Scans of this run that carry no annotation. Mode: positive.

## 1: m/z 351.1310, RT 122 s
big peaks [over 33%]: 193.0978; 148.0736; 106.0659
mid-size peaks [8 to 33%]: 264.1008; 176.0697; 194.0998; 292.0937; 334.0175; 222.0187; 192.1075

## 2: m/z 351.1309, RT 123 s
big peaks [over 33%]: 193.0950
mid-size peaks [8 to 33%]: 106.0661; 148.0722; 176.0693; 264.0938; 194.1024; 292.0998; 265.0980
small peaks [up to 8%]: 173.0878; 177.0846

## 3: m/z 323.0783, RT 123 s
big peaks [over 33%]: 323.0788
mid-size peaks [8 to 33%]: 109.0252; 265.0275; 266.0429; 122.0572; 155.0665; 124.0496; 189.0881; 321.2448
small peaks [up to 8%]: 153.0774

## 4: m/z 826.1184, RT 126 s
big peaks [over 33%]: 622.0294
mid-size peaks [8 to 33%]: 205.0975; 188.0686; 623.0334
small peaks [up to 8%]: 206.0987; 146.0587; 540.0066; 558.0200; 189.0739; 624.0391

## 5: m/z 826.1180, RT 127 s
big peaks [over 33%]: 622.0290
mid-size peaks [8 to 33%]: 205.0964; 188.0710; 623.0322
small peaks [up to 8%]: 540.0008; 206.0997; 624.0357; 558.0162; 146.0579; 189.0690

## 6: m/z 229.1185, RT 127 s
big peaks [over 33%]: 229.1155; 118.0855; 183.1100
mid-size peaks [8 to 33%]: 184.1198; 84.0467; 186.9640; 184.0293; 119.0881; 116.0689; 142.0885

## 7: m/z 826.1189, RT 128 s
big peaks [over 33%]: 622.0293
mid-size peaks [8 to 33%]: 205.0980; 188.0700; 623.0287
small peaks [up to 8%]: 540.0031; 206.0974; 558.0135; 477.9882; 189.0713; 455.9884

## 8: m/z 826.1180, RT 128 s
big peaks [over 33%]: 622.0287; 205.0959
mid-size peaks [8 to 33%]: 188.0710; 623.0358
small peaks [up to 8%]: 540.0092; 206.1011; 146.0590; 558.0184; 475.9966; 189.0712

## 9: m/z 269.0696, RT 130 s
big peaks [over 33%]: 269.0681; 126.0094; 125.0038; 156.0210
mid-size peaks [8 to 33%]: 127.0004; 251.0574; 228.0378; 87.0475; 142.1583
small peaks [up to 8%]: 141.0054

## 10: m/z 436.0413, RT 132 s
big peaks [over 33%]: 436.0411
mid-size peaks [8 to 33%]: 126.0109; 160.9737; 213.0459; 183.0328; 240.0530; 361.7022
small peaks [up to 8%]: 214.9938; 150.0011; 196.0459

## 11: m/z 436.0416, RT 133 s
big peaks [over 33%]: 436.0417
mid-size peaks [8 to 33%]: 160.9751; 126.0106; 150.0027
small peaks [up to 8%]: 207.0209; 213.0395; 142.9539; 166.0291; 144.0276; 261.0031

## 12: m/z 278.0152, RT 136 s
big peaks [over 33%]: 198.0575; 156.0490
mid-size peaks [8 to 33%]: 108.0436; 188.0741; 151.0570; 128.0631
small peaks [up to 8%]: 109.0503; 157.0560; 160.0438; 163.0612

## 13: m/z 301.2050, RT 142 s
big peaks [over 33%]: 283.1753
mid-size peaks [8 to 33%]: 89.0602; 133.0849; 177.1106; 284.1759
small peaks [up to 8%]: 195.1232

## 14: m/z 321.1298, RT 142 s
big peaks [over 33%]: 319.1357
mid-size peaks [8 to 33%]: 321.1311; 261.1324

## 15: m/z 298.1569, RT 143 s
big peaks [over 33%]: 283.1729
mid-size peaks [8 to 33%]: 89.0589; 133.0837; 103.0379; 177.1120; 131.0689
small peaks [up to 8%]: 239.1478; 87.0445; 163.0959; 298.1594

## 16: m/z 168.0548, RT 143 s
big peaks [over 33%]: 168.0529
mid-size peaks [8 to 33%]: 139.0530; 84.9586; 133.0238
small peaks [up to 8%]: 162.0085; 136.0606; 134.0284; 148.0544; 126.0376; 153.9986

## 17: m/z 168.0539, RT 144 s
big peaks [over 33%]: 168.0529
mid-size peaks [8 to 33%]: 84.9581; 128.0246; 139.0497; 86.0586; 125.0683; 147.0354; 162.0013; 133.0315; 163.0292

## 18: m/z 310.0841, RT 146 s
big peaks [over 33%]: 169.0073; 152.0235; 198.0298; 141.0078; 170.0360
mid-size peaks [8 to 33%]: 264.0809; 103.0738; 171.0004; 127.8514; 154.0210

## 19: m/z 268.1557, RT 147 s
big peaks [over 33%]: 268.1544; 145.0650
mid-size peaks [8 to 33%]: 210.0413; 191.0723; 225.1164; 178.0837; 126.0080; 161.0669; 163.0467; 136.8901

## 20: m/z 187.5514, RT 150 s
big peaks [over 33%]: 126.0111; 115.0204; 87.0255
mid-size peaks [8 to 33%]: 125.0037; 94.0634; 89.0409; 167.0395; 85.0398; 156.0207; 168.0207

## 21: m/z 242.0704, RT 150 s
big peaks [over 33%]: 195.0316
mid-size peaks [8 to 33%]: 182.0334; 126.0130; 196.0350; 197.1269; 192.0314; 105.0695; 125.8591; 197.0725; 202.9925

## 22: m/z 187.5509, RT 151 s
big peaks [over 33%]: 126.0115; 115.0216; 87.0259
mid-size peaks [8 to 33%]: 133.0319; 125.0044; 168.0252; 127.0126; 148.0548; 85.0393; 156.0209

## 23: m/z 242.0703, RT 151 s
big peaks [over 33%]: 195.0342; 126.0122
mid-size peaks [8 to 33%]: 213.0419; 192.0333; 196.0401; 224.0625; 197.0305; 84.0470; 194.0251; 222.0623

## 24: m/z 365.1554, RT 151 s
big peaks [over 33%]: 363.1610; 365.1591
mid-size peaks [8 to 33%]: 305.1553
small peaks [up to 8%]: 319.1339; 207.0577; 160.0730; 353.0221; 149.0097; 256.9508; 221.8652

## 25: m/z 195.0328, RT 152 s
big peaks [over 33%]: 195.0324
mid-size peaks [8 to 33%]: 167.0339; 135.0684; 121.0540; 133.0818
small peaks [up to 8%]: 135.0440; 172.9656; 145.0673; 90.0605; 170.9709

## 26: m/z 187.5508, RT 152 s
big peaks [over 33%]: 126.0116; 87.0256; 115.0193
mid-size peaks [8 to 33%]: 125.0036; 168.0229; 133.0312; 99.0417
small peaks [up to 8%]: 94.0653; 167.0384; 171.0584

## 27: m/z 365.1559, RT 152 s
big peaks [over 33%]: 363.1617
mid-size peaks [8 to 33%]: 305.1577; 365.1598
small peaks [up to 8%]: 306.1598

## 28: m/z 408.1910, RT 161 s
big peaks [over 33%]: 408.1919; 349.1847
mid-size peaks [8 to 33%]: 350.1845
small peaks [up to 8%]: 351.1934

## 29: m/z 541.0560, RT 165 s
big peaks [over 33%]: 271.0318; 156.0109
mid-size peaks [8 to 33%]: 272.0342
small peaks [up to 8%]: 273.0273; 116.0279; 157.0142

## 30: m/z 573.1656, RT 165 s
big peaks [over 33%]: 324.1358; 410.2190; 294.1189; 389.1126; 504.1954; 430.1429; 548.1484; 433.1042; 488.1999; 510.1994

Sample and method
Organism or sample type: Homo sapiens
Mass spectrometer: maXis impact HD
Material: stool (fecal swab)
Method: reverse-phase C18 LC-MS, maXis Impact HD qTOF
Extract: 90% ethanol-water
Data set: American Gut Phase 1 - Metabolomics
